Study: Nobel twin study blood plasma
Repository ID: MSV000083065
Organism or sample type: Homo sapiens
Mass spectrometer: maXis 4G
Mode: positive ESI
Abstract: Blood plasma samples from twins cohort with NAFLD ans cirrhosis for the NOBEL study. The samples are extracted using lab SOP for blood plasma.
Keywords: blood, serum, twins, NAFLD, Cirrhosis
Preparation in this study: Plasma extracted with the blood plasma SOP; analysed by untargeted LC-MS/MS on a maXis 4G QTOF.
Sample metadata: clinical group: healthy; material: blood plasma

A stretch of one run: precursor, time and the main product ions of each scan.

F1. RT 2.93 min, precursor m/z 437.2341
84.0450(16)
86.0952(34)
120.0766(22)
124.0833(21)
125.0747(30)
140.0787(19)
159.9600(15)
188.8677(27)
207.1042(22)
211.0651(30)
217.1055(17)
225.1463(17)
226.9269(15)
235.0453(20)
239.1387(22)
255.0552(17)
264.1378(16)
267.1156(24)
268.0779(24)
270.1356(18)
289.0826(18)
293.2067(21)
300.1064(33)
301.1075(15)
303.0777(21)
309.0559(21)
319.0023(17)
320.9023(22)
349.1198(15)
350.2051(18)
357.2499(24)
365.9843(19)
368.0999(17)
401.1326(22)
435.1512(17)
437.2332(999)

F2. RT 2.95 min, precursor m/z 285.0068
80.9821(144)
81.0708(189)
84.9617(110)
109.0991(107)
113.9616(107)
117.0556(590)
130.0653(147)
140.1486(113)
143.0725(275)
144.0707(107)
144.9978(140)
145.0497(241)
157.0165(110)
158.0835(140)
162.9722(104)
165.0122(147)
169.0463(150)
185.9961(125)
191.0273(168)
202.1072(116)
207.0342(131)
223.9745(250)
225.9657(412)
226.9692(131)
229.0312(153)
244.9262(107)
249.2430(113)
249.9725(125)
265.9744(128)
266.0938(199)
266.9905(370)
267.9207(131)
267.9811(999)
268.9778(171)
271.8958(125)
283.1606(122)

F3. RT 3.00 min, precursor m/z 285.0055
112.0295(27)
117.0312(25)
117.0572(82)
123.0409(32)
131.0712(67)
141.0601(25)
142.0658(49)
143.0735(242)
145.0519(123)
157.0748(46)
158.0897(33)
187.0621(52)
191.0536(30)
191.9710(27)
194.0081(29)
202.1064(40)
207.9774(32)
209.0081(32)
209.9716(26)
211.9899(53)
223.9674(251)
224.9740(45)
225.9684(472)
226.9764(63)
227.0966(29)
237.0012(38)
238.9991(68)
265.9789(294)
266.9850(182)
267.9790(999)
268.9813(165)
269.0468(41)
269.9890(31)
278.0873(26)
283.1014(37)
283.1507(36)

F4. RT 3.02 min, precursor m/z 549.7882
110.0705(334)
113.9965(141)
150.9689(123)
154.1862(186)
167.1189(130)
185.0943(148)
198.0497(179)
208.8523(102)
216.0285(102)
227.9694(106)
260.0117(141)
261.1148(137)
266.0057(113)
272.1368(172)
317.9395(120)
324.1413(109)
337.2101(151)
347.0320(123)
359.2704(123)
361.9089(116)
377.0247(123)
381.1596(113)
401.0268(120)
401.4929(137)
403.1622(130)
445.0457(127)
446.0863(130)
446.5448(109)
454.0197(106)
467.2187(106)
471.9931(127)
495.2525(155)
507.2328(109)
512.2149(137)
527.1659(123)
549.7841(999)

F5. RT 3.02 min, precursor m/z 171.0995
75.0305(120)
84.9513(109)
110.1026(132)
111.0782(74)
112.0044(171)
129.0398(163)
130.9652(128)
131.9298(74)
151.9452(202)
153.0843(109)
155.1056(117)
164.9964(93)
165.0600(225)
167.9474(70)
171.0979(999)

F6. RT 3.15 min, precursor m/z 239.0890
85.0989(107)
96.0090(122)
117.0578(97)
132.9960(101)
139.0806(57)
141.9599(276)
150.0876(500)
158.9932(141)
163.1083(88)
166.9973(104)
176.8069(38)
178.9453(110)
179.0703(53)
192.1014(352)
193.0352(91)
193.1045(113)
195.1296(151)
196.0932(157)
196.9828(189)
197.0987(214)
213.0060(97)
213.0501(60)
215.0241(69)
218.0615(119)
220.1090(135)
220.9847(91)
229.0194(104)
232.0901(107)
239.0908(999)

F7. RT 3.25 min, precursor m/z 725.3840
86.0948(280)
104.0630(146)
126.0518(217)
132.0882(166)
165.0730(142)
167.0869(217)
170.0607(182)
175.1176(201)
181.0833(170)
195.0365(142)
201.1237(170)
226.1869(201)
239.1135(197)
248.9578(225)
250.0408(138)
277.1285(162)
324.1529(142)
352.1810(162)
353.0569(142)
356.1167(162)
377.2055(158)
378.1813(186)
394.3982(154)
439.2207(162)
464.9262(178)
480.3045(178)
515.7569(292)
534.8705(162)
555.2864(209)
557.3283(138)
636.0693(197)
650.8320(146)
672.7122(142)
691.2869(150)
712.3741(158)
725.3759(999)

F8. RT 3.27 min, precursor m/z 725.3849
86.0945(177)
110.0709(278)
132.1061(228)
140.9346(194)
159.0908(460)
177.0486(207)
177.0869(185)
180.0906(202)
254.1958(181)
283.1155(160)
290.1577(173)
299.0365(160)
321.9467(278)
323.1843(156)
324.1541(194)
332.0085(181)
351.1947(156)
395.2108(295)
402.2263(173)
424.1160(177)
458.2535(177)
469.2422(185)
480.7414(173)
481.2486(249)
507.3315(160)
551.7656(219)
560.2952(215)
560.5219(185)
568.0248(164)
575.6323(164)
603.2870(270)
617.3843(169)
618.6287(207)
646.0455(173)
660.3340(312)
725.3873(999)

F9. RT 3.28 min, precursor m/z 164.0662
75.0228(105)
85.0317(127)
98.9813(140)
108.0628(162)
109.1004(127)
117.0683(92)
123.0444(111)
129.0361(118)
137.0604(130)
139.0180(121)
145.1036(134)
146.0787(80)
149.9863(124)
164.0665(999)

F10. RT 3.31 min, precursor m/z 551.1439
132.0972(47)
147.0822(58)
165.0584(47)
179.0719(69)
189.0609(54)
193.0811(49)
195.0324(74)
223.0644(66)
233.0480(854)
234.0576(55)
239.0940(58)
251.0588(999)
252.0642(92)
269.0709(368)
277.0374(99)
279.0833(184)
293.1370(119)
295.0497(161)
296.0654(74)
297.0960(150)
305.0105(49)
313.0592(242)
314.0597(69)
331.0699(113)
396.1264(62)
452.8703(50)
461.0796(54)
471.1340(183)
472.1409(119)
498.5063(49)
515.1259(500)
516.1279(169)
533.1381(622)
534.1384(241)
548.3425(55)
549.2365(51)

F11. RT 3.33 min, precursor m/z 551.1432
120.0787(53)
179.0394(86)
187.0401(92)
189.0583(56)
195.0901(46)
223.0660(63)
233.0498(652)
239.0889(118)
249.0353(78)
251.0587(999)
252.0599(117)
267.0436(54)
269.0706(690)
270.0724(135)
277.0376(74)
278.0417(56)
279.0832(130)
293.1434(60)
295.0492(290)
295.1056(66)
295.1456(87)
296.0692(50)
297.1275(62)
300.0823(50)
313.0573(280)
314.0596(146)
394.9307(47)
471.1341(355)
472.1296(90)
515.1249(831)
516.1279(201)
517.1365(114)
531.0851(72)
533.1371(517)
534.1301(223)
548.3381(78)

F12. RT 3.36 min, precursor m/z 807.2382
179.0433(30)
179.0677(34)
189.0221(35)
207.0714(36)
219.0408(29)
229.0383(32)
233.0480(760)
234.0529(65)
239.0885(54)
250.9979(32)
251.0587(833)
252.0613(106)
269.0677(639)
270.0746(70)
277.0370(210)
278.0441(36)
295.0497(218)
296.0524(42)
301.0650(37)
313.0579(483)
314.0637(85)
409.1280(31)
425.1114(39)
471.1323(155)
489.1465(41)
515.1238(561)
516.1232(186)
517.1191(36)
531.0949(82)
532.1007(34)
533.1362(999)
534.1416(284)
535.1409(64)
551.1433(807)
552.1480(316)
553.1497(85)

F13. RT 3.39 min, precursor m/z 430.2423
81.0697(130)
84.0849(51)
120.0084(50)
123.1140(72)
155.9916(50)
159.0638(225)
175.0750(57)
213.1002(70)
216.1245(785)
217.1248(145)
220.0497(55)
233.0468(121)
239.0934(51)
242.1362(88)
264.0146(59)
280.9725(81)
291.9952(59)
296.8948(58)
302.0746(61)
312.9968(81)
314.2068(46)
316.0767(66)
329.0233(55)
332.8506(59)
342.9602(51)
385.0606(47)
386.1453(51)
390.8347(48)
395.9977(75)
398.6690(51)
408.6849(58)
409.0132(58)
412.1660(47)
413.0031(47)
414.1719(61)
430.2469(999)

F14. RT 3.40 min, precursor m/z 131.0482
86.0947(384)
96.0516(68)
97.0175(29)
103.0548(796)
120.0206(27)
121.9931(84)
128.0205(75)
131.0476(999)

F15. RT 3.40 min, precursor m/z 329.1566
99.0436(113)
109.0618(97)
115.0357(123)
135.0108(107)
135.1246(149)
137.0564(120)
138.0574(155)
156.0368(103)
159.0860(123)
163.0754(87)
168.9812(97)
169.1166(94)
181.0862(246)
183.0358(129)
183.0665(133)
185.0894(91)
193.0841(107)
195.0948(91)
197.0759(87)
202.0998(107)
209.0072(116)
222.1576(107)
235.0478(123)
248.0442(91)
250.9355(107)
251.1296(116)
268.9623(94)
269.0051(120)
269.1849(84)
275.1796(94)
277.1463(97)
283.0729(94)
309.1272(107)
316.1025(87)
327.2485(133)
329.1588(999)

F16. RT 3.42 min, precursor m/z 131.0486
84.9951(88)
86.0951(49)
88.9328(68)
93.0188(81)
104.0602(90)
110.0435(85)
131.0501(999)

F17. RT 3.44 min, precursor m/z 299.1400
83.0500(107)
83.0846(93)
85.0280(93)
95.0877(120)
120.0847(137)
123.0481(76)
123.1149(110)
135.0794(139)
144.9912(73)
147.0684(178)
148.9868(78)
154.0616(73)
165.0716(83)
177.0725(154)
179.0728(132)
183.0926(110)
184.0750(81)
186.0861(81)
195.1009(81)
197.1109(98)
198.8931(78)
200.0829(83)
209.0730(132)
210.1132(78)
212.1309(181)
225.1085(98)
231.1459(73)
233.0387(81)
240.1124(93)
247.2445(81)
257.1194(93)
271.1412(225)
283.1702(117)
287.0508(83)
297.2423(81)
299.1402(999)

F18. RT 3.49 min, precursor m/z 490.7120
83.0580(192)
86.0962(207)
110.0742(250)
153.0579(106)
157.9589(100)
166.0842(109)
178.1618(126)
184.0729(132)
185.0244(146)
215.1103(126)
220.0435(103)
226.0485(123)
269.0665(112)
278.1516(106)
279.1329(126)
285.1198(100)
288.0984(112)
290.0918(235)
291.1076(126)
304.0660(112)
317.9212(100)
318.0921(132)
328.8719(106)
334.1107(132)
368.0217(106)
382.0934(118)
382.6912(126)
389.1685(112)
416.9945(103)
422.2089(118)
426.1701(112)
434.1666(258)
446.0805(112)
478.1882(135)
482.2029(109)
490.7125(999)

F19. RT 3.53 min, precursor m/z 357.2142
81.0688(77)
116.0703(50)
123.1153(391)
124.1190(58)
143.0518(57)
143.0934(292)
144.0946(51)
145.0487(185)
148.0014(55)
151.1104(52)
159.0633(108)
168.0627(45)
171.0979(47)
184.1179(58)
200.8576(73)
202.1063(198)
203.0607(47)
203.1097(50)
216.1235(520)
232.0335(48)
238.1640(55)
241.0093(67)
241.1391(46)
245.1515(47)
248.8901(47)
250.1525(999)
258.8619(48)
263.1541(77)
268.0729(50)
286.1756(48)
293.0144(47)
331.1725(78)
337.1995(75)
339.0081(47)
355.2045(55)
357.2156(758)

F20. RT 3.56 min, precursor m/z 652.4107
87.0455(142)
89.0631(145)
105.1122(92)
123.0406(80)
133.0845(170)
135.0946(87)
138.9663(85)
155.0392(115)
203.0021(85)
213.1165(87)
231.0610(97)
237.1379(87)
273.1251(92)
279.1178(95)
302.9762(140)
336.0911(87)
378.9311(95)
397.2209(85)
413.4933(90)
450.1600(87)
468.4847(85)
485.2803(82)
507.0559(95)
530.2070(95)
556.0345(115)
560.9900(92)
563.1826(82)
576.2328(90)
601.1777(82)
620.2560(95)
635.3858(667)
636.3850(147)
637.3715(115)
643.3798(82)
649.2944(82)
652.4135(999)

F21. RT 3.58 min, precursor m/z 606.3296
83.0233(86)
86.0939(65)
137.0651(72)
159.0924(256)
184.0746(97)
201.1273(125)
225.1676(95)
228.0972(67)
249.1275(81)
262.9003(65)
283.1858(69)
314.9976(69)
376.1674(72)
391.2163(67)
407.2004(78)
407.2583(104)
424.2795(71)
431.2185(76)
445.0490(76)
461.7270(65)
484.2349(65)
484.7521(88)
498.0703(83)
531.7714(200)
532.2781(141)
550.9042(79)
560.3264(74)
568.2295(67)
572.6727(85)
579.4418(67)
583.8781(129)
584.3353(117)
588.1990(65)
588.2911(69)
604.2675(79)
606.3282(999)

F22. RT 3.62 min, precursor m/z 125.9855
81.0709(174)
84.9587(999)
97.0276(138)
97.9894(47)
102.9709(58)
107.0822(116)
110.9687(113)
115.9412(94)

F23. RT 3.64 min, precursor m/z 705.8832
173.1268(149)
175.0290(135)
183.0573(153)
188.0693(162)
201.0536(149)
202.1296(180)
276.1649(270)
282.1500(166)
294.9173(140)
350.1764(171)
378.9293(158)
388.0393(149)
389.0913(149)
410.2308(189)
445.0327(189)
452.1371(162)
464.8309(180)
485.1557(140)
490.8859(211)
545.1564(149)
547.0219(149)
575.0275(153)
595.1127(171)
595.7885(144)
598.0189(158)
601.0109(153)
604.1509(207)
614.7928(166)
625.2924(149)
634.3531(149)
644.0048(166)
667.0516(144)
672.9609(144)
686.2058(180)
702.3970(999)
703.3864(270)

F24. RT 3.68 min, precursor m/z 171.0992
84.9550(60)
96.9961(86)
100.0282(136)
106.0232(95)
111.0800(124)
116.9733(133)
127.0761(127)
128.9895(76)
131.9288(92)
137.0385(152)
146.9944(70)
149.9429(98)
150.0402(114)
165.0036(54)
171.1006(999)

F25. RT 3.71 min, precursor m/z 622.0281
167.0273(12)
182.9709(21)
186.9606(13)
202.9776(15)
207.9302(16)
212.9137(26)
227.9305(25)
228.9083(21)
229.9206(18)
245.9307(17)
254.9214(15)
267.9476(25)
268.9926(11)
274.9288(23)
287.9497(26)
289.9451(27)
290.9271(15)
309.9525(17)
311.9557(12)
329.9566(13)
331.9480(28)
333.9464(18)
339.1117(12)
347.2290(11)
351.9567(19)
353.9556(12)
393.9703(11)
394.9640(11)
413.9703(12)
455.9828(48)
477.9959(14)
520.2043(11)
532.2471(11)
540.0043(113)
558.0252(17)
622.0289(999)

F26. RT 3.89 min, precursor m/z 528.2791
86.0962(999)
87.1002(125)
113.0604(64)
130.0503(62)
132.0067(61)
132.1031(627)
154.8867(57)
159.0872(67)
173.1271(68)
201.1215(130)
207.1393(61)
245.1861(172)
251.1503(148)
254.0889(62)
306.1192(69)
315.2433(61)
332.2120(130)
350.1220(58)
352.1251(61)
395.4878(83)
404.1999(67)
435.1740(58)
438.2331(75)
440.7265(129)
442.2205(67)
448.7309(125)
453.7259(247)
454.2332(147)
454.7302(73)
458.1293(58)
462.7387(85)
463.2438(79)
503.1549(69)
511.3107(61)
526.3575(71)
528.2713(113)

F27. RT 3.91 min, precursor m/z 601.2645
130.0684(52)
191.1179(63)
195.0684(81)
198.0803(76)
198.1131(50)
199.1204(96)
211.0910(52)
212.0941(56)
213.0980(70)
224.1074(147)
225.1023(168)
226.1085(92)
227.1181(229)
239.1169(158)
240.0935(76)
255.1135(999)
255.1450(157)
256.1179(224)
267.1096(145)
270.0974(78)
283.1035(115)
284.1194(57)
285.1230(524)
286.1274(151)
298.1312(50)
299.1390(130)
300.1450(171)
301.1172(739)
301.1553(234)
302.1184(205)
333.1252(92)
380.0333(53)
395.0870(53)
411.1610(116)
580.1162(57)
601.2724(992)

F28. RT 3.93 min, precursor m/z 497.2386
81.0702(174)
84.0791(115)
124.1216(181)
149.0634(125)
153.1288(143)
154.8625(122)
157.1013(111)
159.1136(118)
167.0717(129)
169.1012(111)
184.9478(205)
197.1332(125)
201.1076(136)
206.1231(122)
225.0771(122)
245.1663(139)
257.1866(282)
258.1989(219)
303.0889(136)
303.1617(129)
303.1933(999)
304.2047(160)
320.1524(160)
321.0792(122)
321.1100(205)
321.2006(237)
322.1989(463)
335.1100(118)
347.0016(118)
359.1829(178)
364.7718(125)
391.9522(171)
431.1121(160)
437.2020(129)
455.5426(125)
494.2585(160)

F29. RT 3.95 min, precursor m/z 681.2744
84.0430(194)
86.0970(166)
185.0424(189)
185.1477(142)
194.0165(161)
225.1066(156)
265.0040(156)
280.9838(185)
301.0469(237)
331.0120(142)
333.1378(142)
349.1648(170)
353.0453(204)
361.0705(999)
362.0797(331)
363.0795(237)
387.0311(189)
396.0242(147)
403.4095(189)
415.6961(147)
426.8581(199)
427.9937(147)
439.3370(237)
451.0329(147)
470.2164(166)
501.5890(175)
513.7178(294)
520.2894(170)
527.1762(156)
528.1959(180)
543.0093(147)
544.0316(147)
565.2350(175)
607.8871(151)
619.3129(175)
681.2692(843)

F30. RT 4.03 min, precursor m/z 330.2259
81.0661(66)
109.0809(69)
109.1003(160)
121.1027(69)
127.1105(106)
152.9232(73)
158.9985(67)
169.0779(135)
170.0777(89)
171.0772(91)
171.1030(82)
184.1413(71)
197.0702(131)
198.0783(299)
199.0894(69)
210.0824(67)
212.0889(78)
224.1455(82)
226.0700(164)
228.0872(67)
228.1105(69)
229.0775(89)
229.0955(166)
230.1099(120)
231.0421(67)
240.0903(230)
241.0967(908)
242.1061(78)
252.0482(86)
255.1108(244)
271.1557(78)
283.1075(939)
285.1802(86)
300.9973(69)
301.1226(999)
330.2257(306)

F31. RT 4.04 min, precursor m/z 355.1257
98.9842(122)
101.0212(136)
123.0496(95)
132.0980(95)
151.0735(102)
159.0710(133)
165.0899(85)
181.0895(112)
189.1651(116)
195.0327(129)
207.0126(92)
224.0096(136)
227.0402(163)
227.1253(119)
230.1413(95)
239.0449(122)
240.0671(143)
243.8937(129)
247.1543(88)
249.0339(99)
254.1003(88)
255.0919(112)
260.9335(109)
265.9586(129)
266.1513(177)
266.3248(54)
278.8762(54)
279.1231(112)
280.1089(102)
293.1066(48)
297.0995(82)
323.0994(999)
324.0959(160)
339.2241(126)
353.2042(238)
355.1277(636)

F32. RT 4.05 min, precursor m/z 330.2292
100.9783(43)
119.0720(49)
127.1089(85)
158.0285(52)
169.0707(57)
170.1003(65)
172.0952(44)
175.1559(70)
177.0374(50)
180.0681(56)
183.0874(102)
197.0673(89)
198.0740(118)
199.0811(63)
210.0961(61)
211.0857(140)
212.0920(121)
213.1011(340)
214.0818(66)
214.1016(110)
225.0656(200)
226.0737(483)
226.9682(47)
239.0854(99)
239.1286(88)
240.0916(63)
241.0960(999)
253.1010(51)
253.1939(68)
255.1135(141)
269.1231(68)
283.1073(817)
284.1033(65)
299.1014(47)
301.1214(789)
330.2298(141)

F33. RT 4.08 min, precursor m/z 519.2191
89.0614(109)
113.9612(71)
126.0210(67)
130.9787(86)
159.0905(73)
165.0705(73)
184.0702(92)
199.0202(420)
203.1405(78)
205.1435(73)
216.8758(67)
218.1027(65)
223.0909(71)
236.9723(65)
263.0994(143)
263.1272(69)
276.9590(65)
280.8436(105)
290.9950(73)
297.0931(73)
308.1122(69)
333.2043(73)
343.1870(407)
344.1843(193)
353.1880(90)
375.0846(71)
378.1181(94)
388.1536(67)
398.1711(92)
408.2072(73)
410.6638(71)
435.7250(73)
442.4715(67)
498.5026(147)
517.3082(86)
519.2148(999)

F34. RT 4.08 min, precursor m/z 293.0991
81.0675(459)
85.0822(297)
93.0273(252)
99.9910(315)
112.9255(423)
118.0814(324)
145.0499(270)
161.0236(261)
167.0629(324)
167.1419(306)
168.9953(333)
170.0403(378)
170.0836(306)
174.0631(441)
181.0849(252)
183.0975(315)
192.1068(351)
207.0263(729)
211.0170(351)
214.1149(414)
216.9810(360)
222.1035(423)
225.0341(297)
227.0222(297)
227.1198(999)
231.0369(297)
233.0385(531)
241.0928(270)
246.1149(333)
251.0543(288)
253.1392(351)
268.1198(333)
284.1173(297)
285.1299(423)
287.1332(540)
293.0957(864)

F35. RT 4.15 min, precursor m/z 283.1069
84.0519(213)
84.9610(192)
95.0825(142)
114.9241(146)
145.1048(251)
152.0448(150)
160.0590(155)
165.0567(192)
165.1302(155)
168.1453(171)
170.0832(138)
172.0541(146)
180.0681(150)
181.0869(155)
184.1396(138)
192.9247(155)
196.9794(230)
198.0954(138)
200.1030(155)
213.0210(167)
223.0992(305)
224.1034(188)
224.9412(222)
226.0726(184)
235.0261(196)
241.0957(263)
243.1525(176)
250.1054(142)
252.1906(146)
255.1178(222)
263.0162(184)
263.0475(146)
265.0508(138)
279.2347(159)
281.1825(192)
283.1084(999)

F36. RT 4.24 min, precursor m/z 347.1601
101.0194(225)
118.0586(112)
128.0424(167)
137.0652(125)
139.0392(119)
145.1021(129)
146.0941(116)
161.0101(154)
165.9410(103)
169.0781(119)
170.0820(112)
185.1014(103)
186.1113(103)
187.1289(116)
199.1208(177)
201.1454(167)
208.0213(103)
215.1173(999)
216.1196(193)
241.1371(106)
246.1368(112)
253.1301(148)
255.1087(180)
256.1162(119)
258.9261(132)
260.1273(151)
269.1277(206)
269.1874(106)
270.1340(135)
281.0435(116)
295.0535(109)
296.1472(103)
310.1501(119)
314.6812(112)
315.1393(456)
329.1525(209)

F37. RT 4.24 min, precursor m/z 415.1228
128.0383(74)
132.0123(97)
139.0333(100)
145.0499(65)
153.0586(154)
163.0716(117)
169.0903(69)
175.0352(87)
181.0852(999)
182.0844(121)
183.0044(71)
193.0770(65)
217.1316(67)
225.1051(80)
230.1145(82)
230.8878(99)
234.8909(102)
253.1460(69)
256.1154(69)
271.1588(82)
272.1127(115)
299.1425(422)
300.1379(143)
301.1434(115)
309.0982(227)
312.9279(84)
323.1192(97)
333.2416(102)
351.1042(281)
355.1036(400)
356.1029(97)
374.1347(69)
392.9519(113)
397.1181(179)
408.2151(95)
415.1222(151)

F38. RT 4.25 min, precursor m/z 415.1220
91.0542(55)
137.0975(50)
139.0379(74)
168.0703(55)
177.0937(74)
181.0859(999)
182.0870(88)
211.0824(49)
218.9070(56)
222.0629(52)
223.0981(242)
244.9594(54)
248.9750(51)
289.1046(49)
297.1191(58)
299.1384(236)
300.1285(54)
302.9415(50)
309.0965(251)
313.1075(56)
317.3156(64)
325.0943(102)
339.2276(52)
351.1085(312)
352.1153(95)
355.1025(193)
356.0998(70)
357.1331(56)
358.1661(52)
369.1141(62)
379.1063(121)
385.7282(50)
397.1136(358)
401.1140(74)
413.0731(64)
415.1215(165)

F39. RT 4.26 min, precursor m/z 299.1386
85.0307(180)
93.0678(192)
101.0721(188)
102.9705(98)
111.0828(123)
112.9197(139)
120.9761(156)
121.1041(147)
122.0570(143)
123.0805(135)
139.0022(143)
143.1090(119)
144.0810(147)
148.9766(123)
166.1542(143)
171.1126(147)
175.1141(135)
183.0840(123)
195.0911(115)
206.0777(221)
210.0792(156)
211.0887(139)
211.1234(111)
212.1304(201)
225.1015(221)
227.1134(213)
237.0998(254)
238.9947(115)
239.1130(102)
242.1058(143)
282.1041(135)
284.1331(201)
287.9703(197)
297.1178(151)
297.1764(135)
299.1360(999)

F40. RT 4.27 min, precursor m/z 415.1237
105.0568(30)
153.0520(36)
156.0640(44)
163.0777(32)
174.9864(44)
177.0891(71)
177.1156(32)
179.0696(37)
181.0840(999)
182.0916(79)
222.9552(37)
223.0977(243)
234.9636(33)
257.0131(34)
285.8406(46)
299.1295(51)
300.1343(40)
309.0985(135)
312.9727(44)
323.1086(56)
328.0532(32)
331.1102(68)
331.2084(32)
335.0771(39)
337.1252(44)
351.1091(247)
352.1153(66)
355.1006(316)
356.1094(62)
368.0927(34)
375.1447(37)
376.0824(37)
377.1462(55)
379.1075(56)
388.0804(37)
397.1194(131)
